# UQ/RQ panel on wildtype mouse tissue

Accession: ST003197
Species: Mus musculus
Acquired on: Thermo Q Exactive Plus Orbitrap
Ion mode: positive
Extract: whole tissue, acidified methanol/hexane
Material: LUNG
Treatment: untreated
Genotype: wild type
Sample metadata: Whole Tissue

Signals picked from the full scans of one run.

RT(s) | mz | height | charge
122 | 704.550 | 2.9e4 | -
123 | 729.418 | 6.0e4 | 1
123 | 773.445 | 3.5e4 | -
123 | 625.394 | 2.6e4 | 1
123 | 669.420 | 2.4e4 | -
124 | 834.596 | 6.1e4 | -
125 | 708.518 | 4.4e4 | 1
125 | 681.486 | 2.6e4 | 1
125 | 861.516 | 2.5e4 | -
126 | 749.530 | 2.6e4 | -
128 | 889.572 | 2.4e4 | -
128 | 748.537 | 4.3e4 | -
129 | 906.614 | 3.3e4 | -
129 | 818.609 | 3.3e4 | -
130 | 798.538 | 4.6e4 | -
131 | 601.522 | 3.3e4 | 1
131 | 604.536 | 3.2e4 | -
131 | 606.552 | 2.3e4 | -
132 | 748.533 | 3.9e4 | -
132 | 680.483 | 6.4e4 | 1
132 | 708.514 | 5.3e4 | -
132 | 749.526 | 2.5e4 | -
132 | 742.552 | 2.4e4 | 1
132 | 801.694 | 2.3e4 | -
133 | 861.514 | 2.5e4 | -
133 | 906.619 | 2.8e4 | -
134 | 818.588 | 2.8e4 | -
134 | 788.641 | 2.5e4 | -
135 | 748.542 | 3.5e4 | -
136 | 748.537 | 3.6e4 | -
141 | 748.542 | 3.3e4 | -
142 | 835.626 | 4.9e4 | -
143 | 816.568 | 2.9e4 | -
144 | 798.550 | 3.2e4 | -
144 | 601.522 | 2.8e4 | 1
144 | 818.609 | 3.2e4 | -
145 | 748.539 | 3.4e4 | -
146 | 789.549 | 3.7e4 | -
147 | 708.517 | 4.2e4 | -
147 | 665.462 | 3.5e4 | -
147 | 680.481 | 4.2e4 | -
147 | 729.418 | 2.6e4 | -
147 | 798.551 | 2.8e4 | -
147 | 818.588 | 2.6e4 | -
148 | 906.613 | 2.9e4 | -
148 | 788.655 | 2.3e4 | -
148 | 860.529 | 3.0e4 | -
151 | 818.608 | 2.9e4 | -
153 | 788.639 | 3.0e4 | -
156 | 601.522 | 3.1e4 | 1
156 | 708.513 | 6.7e4 | 1
156 | 729.419 | 5.9e4 | 1
156 | 773.441 | 4.1e4 | -
156 | 817.453 | 3.3e4 | -
156 | 625.396 | 2.6e4 | -
156 | 748.537 | 4.1e4 | -
156 | 861.499 | 2.8e4 | -
156 | 805.591 | 2.6e4 | -
156 | 889.576 | 2.8e4 | 1
156 | 816.561 | 4.5e4 | -
156 | 798.538 | 3.9e4 | 1
156 | 742.560 | 2.5e4 | -
157 | 832.605 | 2.6e4 | -
157 | 789.527 | 4.8e4 | -
157 | 763.596 | 2.7e4 | -
157 | 757.572 | 6.0e4 | -
157 | 818.611 | 3.0e4 | -
157 | 801.694 | 2.6e4 | -
158 | 789.549 | 4.3e4 | -
159 | 798.552 | 3.1e4 | -
159 | 748.526 | 3.5e4 | -
160 | 789.550 | 3.6e4 | -
160 | 748.542 | 3.0e4 | -
163 | 798.549 | 2.5e4 | -
164 | 789.527 | 3.6e4 | -
166 | 789.549 | 3.9e4 | -
166 | 748.541 | 3.2e4 | -
166 | 757.574 | 4.1e4 | -
167 | 788.645 | 2.5e4 | -
168 | 601.521 | 2.9e4 | 1
168 | 788.639 | 3.7e4 | -
168 | 708.513 | 6.4e4 | 1
168 | 729.418 | 3.5e4 | -
168 | 763.596 | 2.6e4 | -
168 | 773.444 | 2.3e4 | -
168 | 789.526 | 4.6e4 | -
169 | 789.549 | 4.0e4 | -
169 | 748.542 | 3.2e4 | -
169 | 797.593 | 2.8e4 | -
170 | 763.618 | 2.9e4 | -
170 | 818.612 | 3.0e4 | -
170 | 798.539 | 2.4e4 | -
171 | 748.547 | 2.6e4 | -
173 | 818.611 | 2.5e4 | -
174 | 798.535 | 2.4e4 | 1
175 | 906.607 | 2.3e4 | -
177 | 708.513 | 3.1e4 | -
177 | 789.526 | 4.0e4 | -
177 | 763.617 | 2.4e4 | -
177 | 773.445 | 5.8e4 | -
